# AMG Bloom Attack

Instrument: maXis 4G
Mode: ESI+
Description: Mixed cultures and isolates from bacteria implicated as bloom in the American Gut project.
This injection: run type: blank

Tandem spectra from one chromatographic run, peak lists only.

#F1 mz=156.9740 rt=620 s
153.9554|100, 146.9586|64, 144.9694|22, 142.9663|15, 142.1131|7, 142.0708|5, 141.8736|11, 139.0773|12, 135.9485|42, 133.9487|20, 133.0509|16, 130.9599|9, 128.9481|51, 126.9537|9, 125.9613|11, 119.9502|7, 117.9324|6, 115.9631|9, 113.9620|9, 108.9559|10, 106.9909|11, 103.9316|13, 101.9424|10, 92.9473|29, 90.9451|8, 89.9404|8, 88.9624|8

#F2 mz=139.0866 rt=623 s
139.0883|100, 129.9745|18, 128.9522|13, 121.0778|16, 118.9423|17, 117.9485|13, 116.9719|24, 116.0232|7, 115.9419|9, 111.9679|12, 111.0932|8, 111.0542|6, 109.0751|20, 103.0545|6, 102.9437|14, 101.9395|7, 99.9442|10, 96.9800|8, 96.8955|9, 90.9464|23

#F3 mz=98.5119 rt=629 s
97.0097|7, 96.0094|78, 95.0118|12, 90.9459|12, 88.9523|4, 87.0031|100, 77.9993|15

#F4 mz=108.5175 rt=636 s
96.0093|81, 95.0113|18, 94.0136|5, 87.0038|100, 86.0063|5

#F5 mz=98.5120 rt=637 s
97.0069|15, 96.0953|4, 96.0076|86, 95.0062|5, 90.0065|6, 87.0035|100, 86.0475|8, 86.0075|5, 78.0028|6

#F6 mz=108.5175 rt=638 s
106.0138|7, 105.0132|8, 97.0288|8, 96.0114|100, 95.0123|8, 87.0031|54, 77.9986|7

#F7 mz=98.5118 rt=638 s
96.0087|79, 95.0110|13, 87.0046|100, 83.9962|6, 77.9988|7

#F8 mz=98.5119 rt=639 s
96.0090|100, 95.0099|7, 94.9958|8, 93.0291|6, 90.9412|4, 89.9374|4, 87.0044|39, 86.9884|5

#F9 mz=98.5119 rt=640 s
96.0091|100, 90.9473|9, 88.0230|23, 87.0041|69, 77.9964|8

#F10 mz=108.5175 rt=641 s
96.0092|87, 95.0101|17, 92.0003|9, 87.0042|100, 86.0065|6, 77.9989|7

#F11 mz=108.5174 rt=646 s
105.0155|10, 96.0094|64, 94.0108|9, 87.0034|100, 86.0077|11, 77.9974|9

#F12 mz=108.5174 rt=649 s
105.0137|8, 99.9477|8, 99.0129|5, 96.0083|89, 95.0091|14, 88.9516|5, 87.0034|100, 86.0074|16, 81.9331|4

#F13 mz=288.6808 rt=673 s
253.8956|6, 252.1541|9, 251.1503|22, 251.1278|19, 249.9056|6, 245.8559|5, 242.0817|6, 224.0165|5, 223.1582|31, 215.0222|5, 211.8640|7, 208.9221|7, 201.0078|6, 194.0734|6, 185.0404|8, 182.9941|9, 182.0370|7, 179.1409|6, 178.1328|10, 166.0585|6, 162.0197|7, 160.0148|6, 149.9861|6, 133.9940|6, 122.0710|6, 117.0723|5, 116.0720|92, 113.0574|6, 111.0801|6, 110.0714|100, 109.0266|5, 86.0942|15, 84.9587|6, 84.0666|5, 83.0593|9, 75.0235|8

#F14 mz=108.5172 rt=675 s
105.0145|12, 103.9953|8, 96.0083|62, 95.0105|9, 87.0800|10, 87.0034|100, 86.0046|8, 81.0658|6

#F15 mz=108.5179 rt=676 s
105.0142|28, 99.0157|5, 98.0170|11, 96.0083|99, 95.0097|16, 87.0039|100, 86.0054|7, 80.0481|5, 77.9971|3

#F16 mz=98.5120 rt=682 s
96.0095|43, 90.9464|16, 87.0039|100, 77.9988|7

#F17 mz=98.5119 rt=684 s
96.0098|100, 90.9481|6, 87.0052|88, 78.0005|5

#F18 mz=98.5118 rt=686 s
97.0104|11, 96.0817|5, 96.0080|100, 87.0028|78, 86.0023|14

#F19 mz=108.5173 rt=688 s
105.0105|6, 99.9503|7, 99.0140|11, 96.1196|4, 96.0689|8, 96.0095|81, 95.0181|9, 90.9019|4, 88.0245|7, 87.0045|100, 86.0061|6

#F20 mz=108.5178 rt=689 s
106.0096|8, 105.0136|25, 98.0162|7, 97.0036|14, 96.0088|90, 90.9018|6, 87.0044|100, 77.9941|15

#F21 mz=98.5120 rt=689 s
97.0084|7, 96.0087|100, 93.8587|15, 87.0037|45, 77.9971|11

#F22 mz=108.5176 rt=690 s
106.0149|10, 105.0158|16, 97.0110|15, 96.0586|4, 96.0089|71, 93.0073|6, 87.0042|100, 86.0045|5, 85.0068|10, 77.9992|13

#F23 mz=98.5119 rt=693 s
97.0079|12, 96.0101|61, 90.9420|6, 87.0035|100

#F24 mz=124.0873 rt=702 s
124.0843|100, 112.0368|10, 108.0443|5, 107.0602|7, 90.9462|6, 79.0518|8

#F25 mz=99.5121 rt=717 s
97.5075|12, 97.0097|100, 93.3812|8, 88.0040|30

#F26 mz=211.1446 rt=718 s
211.1414|100, 204.0877|9, 183.1464|12, 154.0811|12, 138.1292|8, 119.0573|6, 115.9647|11, 112.0859|6, 86.0954|18

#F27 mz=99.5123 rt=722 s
98.0101|19, 97.0092|100, 88.0031|28, 83.9970|7

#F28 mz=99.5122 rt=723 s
98.0057|27, 97.0094|100, 92.9462|4, 88.0050|55, 74.9363|4

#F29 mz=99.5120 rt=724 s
98.0098|29, 97.0092|100, 96.0096|14, 88.0774|11, 88.0046|54, 78.9979|19

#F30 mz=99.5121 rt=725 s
97.9986|9, 97.0084|100, 96.0060|10, 88.9995|13, 88.0039|33, 83.9953|10, 76.9342|10

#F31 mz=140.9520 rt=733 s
140.9498|100, 133.9751|6, 131.9468|5, 121.0183|11, 118.9584|5, 115.9578|7, 106.9428|7, 82.0225|7

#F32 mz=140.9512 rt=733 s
140.9517|100, 132.9673|4, 131.9491|3, 126.9617|5, 118.9641|9, 118.9471|6, 117.9368|5, 114.0469|4, 85.9424|9

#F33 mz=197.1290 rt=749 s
197.1308|100, 195.0080|8, 192.0415|6, 174.8889|8, 169.1364|28, 168.1770|10, 161.9829|9, 154.0732|24, 153.9703|5, 152.0239|9, 149.1092|7, 143.9755|7, 139.0549|6, 132.9555|8, 131.0012|8, 125.9609|10, 118.9403|6, 117.9334|9, 115.9364|5, 103.0280|8, 101.0722|6, 98.0788|8, 98.0516|6, 92.8995|6

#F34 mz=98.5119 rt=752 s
96.0833|7, 96.0087|89, 95.0091|9, 90.9493|13, 88.0062|8, 87.0039|100, 86.0046|6, 79.0166|7, 77.9984|11

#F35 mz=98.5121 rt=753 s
97.0081|14, 96.0091|100, 90.9472|6, 88.0223|11, 88.0022|6, 87.0036|92, 86.9580|4, 78.9825|5, 75.0034|6

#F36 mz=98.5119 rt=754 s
96.8803|3, 96.0087|100, 95.0112|19, 90.1219|5, 87.0037|90, 82.9980|8

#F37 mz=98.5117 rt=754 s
97.0065|5, 96.0094|67, 90.9470|6, 89.9640|4, 89.0002|3, 88.8829|3, 88.0073|6, 87.0035|100, 86.0045|16, 77.9936|5

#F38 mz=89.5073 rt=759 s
87.0042|100, 86.0088|3, 77.9975|8

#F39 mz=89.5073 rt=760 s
87.0042|100, 86.8745|3, 86.0062|15, 77.9984|5

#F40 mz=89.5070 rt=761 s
87.0041|100, 86.0057|7, 77.9987|11
